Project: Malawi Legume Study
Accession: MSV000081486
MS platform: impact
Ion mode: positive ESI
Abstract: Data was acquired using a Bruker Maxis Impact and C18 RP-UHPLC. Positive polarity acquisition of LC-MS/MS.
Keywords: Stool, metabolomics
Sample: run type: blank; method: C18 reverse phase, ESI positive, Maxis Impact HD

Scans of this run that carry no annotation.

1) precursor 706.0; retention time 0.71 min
118.0 73
334.4 97
338.0 80
393.6 87
397.5 76
453.1 73
456.0 71
478.0 87
582.0 109
594.0 71
598.0 78
602.0 317
622.0 227
637.2 68
641.5 71
643.9 73
644.0 999
645.0 99
680.5 73
686.0 217
705.7 76
706.0 817

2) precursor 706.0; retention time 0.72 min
137.0 35
205.1 38
215.8 38
228.9 52
249.0 50
290.9 34
332.0 35
394.0 37
397.5 35
490.8 38
562.0 37
582.0 35
602.0 178
603.0 58
622.0 139
643.9 38
643.9 53
644.0 999
645.0 227
686.0 78
705.9 48
706.0 483

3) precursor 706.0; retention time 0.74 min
83.0 84
85.0 70
264.8 56
268.9 53
294.6 49
344.1 58
385.5 52
406.5 47
498.0 61
582.0 58
602.0 154
603.0 50
620.9 52
622.1 44
623.0 46
641.2 43
642.3 49
643.9 100
644.0 999
645.0 82
646.0 59
706.0 481

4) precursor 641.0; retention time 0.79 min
80.9 92
141.0 85
229.0 71
246.9 66
248.9 82
254.9 80
270.0 66
318.5 68
330.0 68
346.8 73
348.5 63
432.0 66
472.9 66
518.0 106
522.0 106
542.0 73
582.0 82
601.8 73
602.0 766
603.0 197
641.0 999
641.2 71

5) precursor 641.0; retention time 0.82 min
205.0 73
245.5 50
288.5 49
297.5 47
299.5 49
312.0 50
337.5 50
348.5 65
394.0 58
458.0 47
502.0 52
518.0 50
542.0 60
562.0 50
567.0 49
578.0 62
581.3 49
582.0 58
598.0 71
602.0 513
638.0 52
641.0 999

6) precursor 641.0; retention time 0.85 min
168.0 98
185.9 88
245.9 128
247.9 103
307.5 130
308.5 156
372.0 130
374.0 108
377.0 103
436.0 118
439.8 88
456.0 108
500.0 123
540.0 133
542.0 216
582.0 178
602.0 161
602.0 836
603.0 158
622.0 108
640.6 98
641.0 999

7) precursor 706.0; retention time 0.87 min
83.0 76
165.2 27
203.0 31
247.9 29
397.5 30
404.9 30
454.0 35
518.0 38
564.3 39
602.0 51
602.0 79
614.0 28
622.0 85
643.9 41
644.0 999
645.0 216
645.3 29
646.0 30
686.0 29
704.4 33
705.9 38
706.0 493

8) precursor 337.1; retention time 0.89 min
142.9 99
168.0 49
226.9 57
255.2 67
258.5 73
295.1 67
309.0 44
309.9 109
321.3 52
325.9 49
337.1 999
337.2 49

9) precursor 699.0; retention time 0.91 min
210.9 69
253.9 82
256.9 76
259.0 122
317.0 112
338.5 66
348.5 69
369.5 194
397.8 79
567.9 141
572.0 79
587.8 99
622.0 118
623.0 79
631.3 76
640.7 145
641.0 171
641.5 76
644.0 999
651.2 79
657.1 112
678.0 69

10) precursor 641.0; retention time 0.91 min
126.0 81
271.4 81
289.9 104
316.9 92
317.5 84
318.7 81
332.0 112
354.0 92
410.9 89
518.0 163
538.0 109
542.0 135
562.0 81
582.0 102
582.0 99
582.0 125
602.0 544
602.1 99
618.0 81
622.0 94
638.0 114
641.0 999

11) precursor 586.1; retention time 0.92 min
83.0 128
112.0 88
215.0 84
245.9 290
251.1 128
255.0 74
265.9 84
267.9 91
278.8 81
328.9 74
348.0 91
375.0 101
414.0 74
417.8 74
432.1 88
480.7 118
523.8 74
558.0 152
558.0 105
558.0 91
562.9 91
586.0 999

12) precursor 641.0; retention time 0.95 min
247.9 64
278.0 54
288.0 77
292.0 47
327.5 81
328.2 52
348.9 49
368.0 54
394.0 79
454.0 59
456.0 59
479.0 52
500.2 49
518.0 54
521.5 47
540.0 67
582.0 155
602.0 322
603.0 69
604.1 57
618.0 115
641.0 999
